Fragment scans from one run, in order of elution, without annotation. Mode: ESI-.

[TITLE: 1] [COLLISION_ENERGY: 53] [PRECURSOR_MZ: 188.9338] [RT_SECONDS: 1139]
Product m/z	RA
53.395	70
65.865	85
68.054	88
72.724	87
85.874	77
96.515	86
159.359	100

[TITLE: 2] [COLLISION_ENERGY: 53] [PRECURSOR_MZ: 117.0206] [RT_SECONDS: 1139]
Product m/z	RA
71.050	35
99.927	100

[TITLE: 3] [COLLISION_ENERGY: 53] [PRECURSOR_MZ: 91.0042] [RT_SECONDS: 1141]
Product m/z	RA
52.748	79
57.039	76
57.714	89
66.882	100

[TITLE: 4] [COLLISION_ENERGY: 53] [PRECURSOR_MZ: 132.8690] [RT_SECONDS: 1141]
Product m/z	RA
52.869	7
53.118	7
66.275	7
82.729	9
103.735	10
132.869	100

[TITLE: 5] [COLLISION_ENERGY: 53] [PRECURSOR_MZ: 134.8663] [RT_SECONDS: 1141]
Product m/z	RA
51.537	7
61.737	8
62.311	8
69.086	7
72.044	9
76.283	8
90.854	8
134.867	100

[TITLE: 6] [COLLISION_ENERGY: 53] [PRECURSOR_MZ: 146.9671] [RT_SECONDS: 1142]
Product m/z	RA
61.988	100
82.002	6
87.926	7
89.025	9
102.950	9

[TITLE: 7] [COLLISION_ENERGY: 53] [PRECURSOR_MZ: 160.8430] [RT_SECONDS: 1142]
Product m/z	RA
73.030	37
75.694	27
96.454	26
160.843	100

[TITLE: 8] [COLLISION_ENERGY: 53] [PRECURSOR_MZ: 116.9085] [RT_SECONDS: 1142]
Product m/z	RA
59.014	37
89.894	48
99.927	100

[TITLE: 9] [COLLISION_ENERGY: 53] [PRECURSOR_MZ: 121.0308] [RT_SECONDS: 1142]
Product m/z	RA
64.323	19
67.537	15
82.350	20
114.607	23
121.031	100

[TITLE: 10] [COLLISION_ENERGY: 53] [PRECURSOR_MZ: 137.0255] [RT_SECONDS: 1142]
Product m/z	RA
51.013	18
56.141	16
58.706	18
59.397	18
62.529	20
67.227	23
93.035	100
118.725	19

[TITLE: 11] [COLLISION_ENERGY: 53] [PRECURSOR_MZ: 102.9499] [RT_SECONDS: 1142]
Product m/z	RA
57.034	27
59.014	100
60.916	19
73.030	67

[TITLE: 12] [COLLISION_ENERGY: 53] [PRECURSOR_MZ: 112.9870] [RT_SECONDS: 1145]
Product m/z	RA
53.374	6
58.702	6
68.996	100
82.991	8
94.458	7
106.025	7

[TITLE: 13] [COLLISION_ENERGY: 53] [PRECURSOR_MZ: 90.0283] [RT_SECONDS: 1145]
Product m/z	RA
51.306	4
54.072	4
54.918	4
55.270	4
90.028	100

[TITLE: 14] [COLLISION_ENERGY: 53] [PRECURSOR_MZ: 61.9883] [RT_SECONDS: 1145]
Product m/z	RA
61.988	100

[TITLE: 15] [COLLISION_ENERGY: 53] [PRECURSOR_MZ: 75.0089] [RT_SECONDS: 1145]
Product m/z	RA
55.051	7
55.421	9
56.559	9
69.608	8
75.009	100

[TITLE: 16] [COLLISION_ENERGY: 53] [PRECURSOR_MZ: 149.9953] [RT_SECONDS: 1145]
Product m/z	RA
50.866	72
55.164	86
67.080	86
69.410	80
73.263	91
73.632	94
89.156	89
96.643	100
122.773	95
128.614	78
140.206	88

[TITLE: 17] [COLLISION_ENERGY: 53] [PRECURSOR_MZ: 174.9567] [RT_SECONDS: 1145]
Product m/z	RA
51.959	23
77.991	28
90.972	62
91.976	29
118.967	100
146.963	90

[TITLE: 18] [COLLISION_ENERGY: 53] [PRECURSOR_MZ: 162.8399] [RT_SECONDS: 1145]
Product m/z	RA
51.830	45
62.023	44
65.760	46
72.551	52
77.138	45
111.279	42
119.571	52
127.648	49
162.840	100

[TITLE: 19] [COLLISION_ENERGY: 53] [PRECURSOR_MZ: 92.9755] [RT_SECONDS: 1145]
Product m/z	RA
57.626	100
63.711	91
66.688	99
68.849	89

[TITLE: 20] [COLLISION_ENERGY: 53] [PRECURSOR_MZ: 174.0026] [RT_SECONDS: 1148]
Product m/z	RA
55.478	7
61.988	100
65.528	6
85.683	8
104.343	7
105.228	7
116.816	7
142.145	8

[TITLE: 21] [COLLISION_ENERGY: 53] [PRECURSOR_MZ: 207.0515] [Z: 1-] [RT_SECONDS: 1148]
Product m/z	RA
73.768	79
76.217	83
77.203	80
150.516	100

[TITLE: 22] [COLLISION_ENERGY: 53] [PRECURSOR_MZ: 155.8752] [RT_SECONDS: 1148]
Product m/z	RA
51.307	14
57.976	100
65.379	14
74.215	13
80.519	14
151.335	16
155.875	31

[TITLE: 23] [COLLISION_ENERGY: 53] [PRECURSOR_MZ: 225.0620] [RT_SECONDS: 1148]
Product m/z	RA
51.228	72
53.730	76
76.087	100
77.729	78
84.912	82
121.103	86

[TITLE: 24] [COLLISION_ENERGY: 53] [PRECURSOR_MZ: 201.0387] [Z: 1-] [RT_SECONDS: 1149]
Product m/z	RA
59.496	14
70.952	19
79.070	16
81.154	16
81.828	19
85.804	18
89.025	100

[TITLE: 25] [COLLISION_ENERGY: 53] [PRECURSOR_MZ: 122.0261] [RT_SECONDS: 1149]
Product m/z	RA
57.379	34
61.649	38
61.988	86
79.785	36
94.031	100
107.836	41
117.550	45
122.026	86

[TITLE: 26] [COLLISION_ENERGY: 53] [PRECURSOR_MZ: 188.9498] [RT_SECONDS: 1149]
Product m/z	RA
58.033	69
96.120	71
144.960	100
146.817	72

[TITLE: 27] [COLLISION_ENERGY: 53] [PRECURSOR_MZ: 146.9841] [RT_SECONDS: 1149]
Product m/z	RA
55.118	7
61.988	100
63.377	7
68.533	8
89.025	21
110.008	8
112.570	10

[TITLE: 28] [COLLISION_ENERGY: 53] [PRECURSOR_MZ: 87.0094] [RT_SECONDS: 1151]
Product m/z	RA
50.866	20
53.024	19
67.847	18
68.700	20
83.714	20
87.009	100

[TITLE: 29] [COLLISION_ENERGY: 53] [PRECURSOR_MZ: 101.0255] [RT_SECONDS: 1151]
Product m/z	RA
59.902	38
73.030	100
93.117	49
101.025	78

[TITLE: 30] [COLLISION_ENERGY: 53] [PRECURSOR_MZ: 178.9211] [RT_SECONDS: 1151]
Product m/z	RA
57.038	89
62.062	69
63.916	81
83.943	100
90.031	88
99.058	82

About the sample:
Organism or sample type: Rattus norvegicus
Acquired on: Thermo Q Exactive Orbitrap
Treatment: fluoxetine
Time: 3 weeks treatment
Dose: 15 mg/kg/day
Health: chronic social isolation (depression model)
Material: serum
Sample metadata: group: Chronic social isolation
Study: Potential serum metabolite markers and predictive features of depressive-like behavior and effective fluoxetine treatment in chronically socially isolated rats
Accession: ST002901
